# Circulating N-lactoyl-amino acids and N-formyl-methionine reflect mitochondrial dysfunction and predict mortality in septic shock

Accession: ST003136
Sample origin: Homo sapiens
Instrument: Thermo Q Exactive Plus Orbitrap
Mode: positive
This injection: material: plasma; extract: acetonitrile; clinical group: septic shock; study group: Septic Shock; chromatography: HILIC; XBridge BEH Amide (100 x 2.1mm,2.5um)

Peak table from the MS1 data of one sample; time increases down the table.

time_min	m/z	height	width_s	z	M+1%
3.66	464.301	1.3e5	5	-	-
3.66	271.227	8.3e4	20	-	-
3.66	419.552	6.4e4	22	-	-
3.66	365.550	5.7e4	11	-	-
3.66	364.552	5.4e4	9	-	-
3.66	313.545	4.9e4	12	-	-
3.68	91.054	1.3e6	4	1	8
3.68	342.044	1.2e6	18	-	-
3.68	84.044	1.1e6	5	-	-
3.68	248.092	1.1e6	5	1	14
3.68	177.044	1.0e6	18	-	-
3.68	100.051	9.3e5	11	-	-
3.68	499.056	8.5e5	13	-	-
3.68	285.047	8.3e5	18	-	-
3.68	129.066	7.7e5	6	-	-
3.68	247.108	7.0e5	5	-	-
3.68	147.076	6.1e5	5	-	-
3.68	395.047	5.7e5	17	-	-
3.68	127.050	5.2e5	10	-	-
3.68	552.060	5.1e5	17	-	-
3.68	707.076	4.9e5	20	-	-
3.68	283.050	4.9e5	18	-	-
3.68	136.076	4.8e5	6	-	-
3.68	554.057	3.4e5	17	1	53
3.68	266.116	3.1e5	5	-	-
3.68	721.055	2.9e5	18	-	-
3.68	181.038	2.8e5	20	-	-
3.68	550.062	2.4e5	15	-	-
3.68	319.165	2.3e5	8	1	23
3.68	412.306	2.1e5	5	-	-
3.68	339.048	2.0e5	16	-	-
3.68	397.044	1.8e5	17	-	-
3.68	166.086	1.7e5	10	-	-
3.68	113.107	1.7e5	5	-	-
3.68	124.039	1.6e5	18	-	-
3.68	171.076	1.6e5	6	-	-
3.68	605.061	1.6e5	18	1	49
3.68	289.041	1.6e5	18	-	-
3.68	199.144	1.4e5	14	-	-
3.68	101.071	1.4e5	29	-	-
3.68	128.046	1.4e5	12	-	-
3.68	230.047	1.3e5	19	-	-
3.68	452.045	1.2e5	14	-	-
3.68	662.061	1.2e5	12	-	-
3.68	874.074	1.2e5	16	1	81
3.68	170.045	1.2e5	6	-	-
3.68	316.096	1.1e5	7	-	-
3.68	603.064	1.1e5	12	1	31
3.68	120.081	1.0e5	7	-	-
3.68	656.069	9.9e4	11	-	-
3.68	558.956	9.7e4	12	-	-
3.68	609.056	9.3e4	14	-	-
3.68	79.672	9.0e4	16	-	-
3.68	723.052	8.9e4	16	-	-
3.68	872.076	8.1e4	20	-	-
3.68	392.051	8.0e4	9	-	-
3.68	311.548	7.4e4	11	-	-
3.68	550.151	6.7e4	15	-	-
3.68	611.051	6.4e4	6	-	-
3.68	630.421	6.2e4	10	-	-
3.68	105.090	5.7e4	22	-	-
3.68	140.046	4.8e4	7	-	-
3.68	71.037	4.7e4	17	-	-
3.70	175.112	9.1e5	6	1	13
3.70	74.096	8.3e5	26	-	-
3.70	243.134	6.9e5	11	-	-
3.70	144.066	6.4e5	16	1	13
3.70	271.075	4.0e5	4	-	-
3.70	208.043	3.9e5	6	-	-
3.70	224.092	3.5e5	5	-	-
3.70	114.055	3.4e5	18	-	-
3.70	387.165	3.3e5	6	-	-
3.70	205.064	3.1e5	7	1	16
3.70	167.107	2.4e5	6	-	-
3.70	76.039	2.3e5	13	-	-
3.70	291.155	2.2e5	4	-	-
3.70	159.076	2.2e5	11	-	-
3.70	295.075	2.0e5	4	-	-
3.70	126.022	2.0e5	5	-	-
3.70	462.285	1.9e5	5	-	-
3.70	140.016	1.9e5	6	-	-
3.70	211.133	1.7e5	6	-	-
3.70	141.066	1.5e5	18	-	-
3.70	341.087	1.5e5	8	-	-
3.70	102.055	1.4e5	22	-	-
3.70	98.060	1.4e5	17	-	-
3.70	158.081	1.4e5	17	-	-
3.70	128.071	1.3e5	34	-	-
3.70	185.117	1.2e5	6	-	-
3.70	168.033	1.2e5	4	-	-
3.70	90.055	1.1e5	16	-	-
3.70	207.123	8.5e4	5	-	-
3.70	576.366	8.4e4	14	-	-
3.70	132.066	7.6e4	19	-	-
3.70	149.096	7.0e4	17	-	-
3.70	178.086	6.9e4	5	-	-
3.70	118.050	6.8e4	11	-	-
3.70	131.082	6.4e4	18	-	-
3.70	96.044	6.3e4	24	-	-
3.70	541.346	5.7e4	12	-	-
3.70	93.065	5.7e4	21	-	-
3.72	310.128	1.4e6	8	1	18
3.72	170.118	1.4e6	6	-	-
3.72	183.065	1.3e6	5	1	10
3.72	240.102	7.1e5	10	1	18
3.72	217.107	5.3e5	5	-	-
3.72	114.091	4.6e5	57	-	-
3.72	188.128	4.4e5	4	-	-
3.72	376.123	3.6e5	6	-	-
3.72	204.087	3.4e5	6	-	-
3.72	165.055	3.0e5	5	-	-
3.72	151.039	2.8e5	4	-	-
3.72	142.123	2.8e5	6	-	-
3.72	235.118	2.4e5	5	-	-
3.72	160.097	2.2e5	5	-	-
3.72	456.332	1.9e5	7	-	-
3.72	447.092	1.9e5	6	-	-
3.72	111.044	1.8e5	12	-	-
3.72	186.076	1.6e5	5	-	-
3.72	226.071	1.5e5	4	-	-
3.72	146.081	1.5e5	6	-	-
3.72	173.081	1.5e5	6	-	-
3.72	359.097	1.4e5	6	-	-
3.72	252.144	1.3e5	6	-	-
3.72	440.137	1.3e5	6	-	-
3.72	132.102	1.3e5	11	-	-
3.72	153.091	1.2e5	4	-	-
3.72	153.055	1.2e5	6	-	-
3.72	107.086	1.1e5	8	-	-
3.72	222.097	1.1e5	6	-	-
3.72	100.039	9.4e4	17	-	-
3.72	560.327	9.3e4	5	-	-
3.72	126.055	8.8e4	21	-	-
3.72	130.086	8.4e4	36	-	-
3.72	168.066	8.4e4	6	-	-
3.72	135.080	7.6e4	41	-	-
3.72	139.075	7.4e4	10	-	-
3.72	154.050	7.2e4	12	-	-
3.72	155.070	6.9e4	29	-	-
3.72	174.076	6.9e4	23	-	-
3.72	128.107	5.9e4	33	-	-
3.72	97.065	5.7e4	16	-	-
3.72	186.113	5.0e4	7	-	-
3.72	108.081	5.0e4	8	-	-
3.72	154.061	4.6e4	27	-	-
3.74	414.169	8.1e5	7	1	17
3.74	113.060	5.5e5	5	-	-
3.74	182.048	4.6e5	5	-	-
3.74	330.227	4.5e5	14	1	19
3.74	153.041	4.2e5	8	-	-
3.74	169.061	4.1e5	13	-	-
3.74	255.098	4.0e5	5	-	-
3.74	224.059	3.0e5	5	-	-
3.74	384.158	1.9e5	6	-	-
3.74	231.134	1.9e5	11	-	-
3.74	340.169	1.7e5	6	-	-
3.74	236.095	1.6e5	5	-	-
3.74	182.081	1.5e5	12	-	-
3.74	272.186	9.6e4	8	-	-
3.74	464.118	9.5e4	7	-	-
3.74	585.573	8.7e4	12	-	-
3.74	585.172	7.4e4	10	-	-
3.74	567.962	6.6e4	17	-	-
3.74	109.101	6.4e4	17	-	-
3.74	190.107	6.1e4	32	-	-
3.74	567.561	5.6e4	12	-	-
3.76	258.170	1.2e6	8	1	16
3.76	271.092	8.9e5	8	1	14
3.76	337.176	3.7e5	7	-	-
3.76	527.049	3.3e5	5	-	-
3.76	337.252	2.6e5	5	-	-
3.76	175.071	2.3e5	8	-	-
3.76	611.788	1.4e5	8	-	-
3.76	393.223	1.1e5	8	-	-
3.76	102.066	9.9e4	10	-	-
3.76	153.066	8.7e4	34	-	-
3.76	612.189	8.4e4	12	-	-
3.76	593.976	8.4e4	12	-	-
3.76	223.054	8.2e4	16	-	-
3.76	602.782	7.7e4	10	-	-
3.76	310.176	7.3e4	14	-	-
3.76	278.196	7.1e4	5	-	-
3.76	226.107	7.0e4	16	-	-
3.76	279.159	6.7e4	14	-	-
3.76	230.140	6.7e4	91	-	-
3.76	749.219	6.7e4	8	-	-
3.76	188.092	6.4e4	16	-	-
3.76	89.071	5.7e4	37	-	-
3.76	383.331	5.4e4	10	-	-
3.76	173.092	4.8e4	23	-	-
3.78	488.298	1.5e6	7	1	30
3.78	511.374	1.3e6	6	1	32
3.78	175.075	8.2e5	5	-	-
3.78	147.080	4.4e5	6	-	-
3.78	269.059	4.2e5	11	1	14
3.78	524.369	3.4e5	6	-	-
3.78	504.272	2.8e5	8	1	32
3.78	150.113	2.4e5	5	-	-
3.78	301.118	1.9e5	14	-	-
3.78	602.982	1.8e5	8	-	-
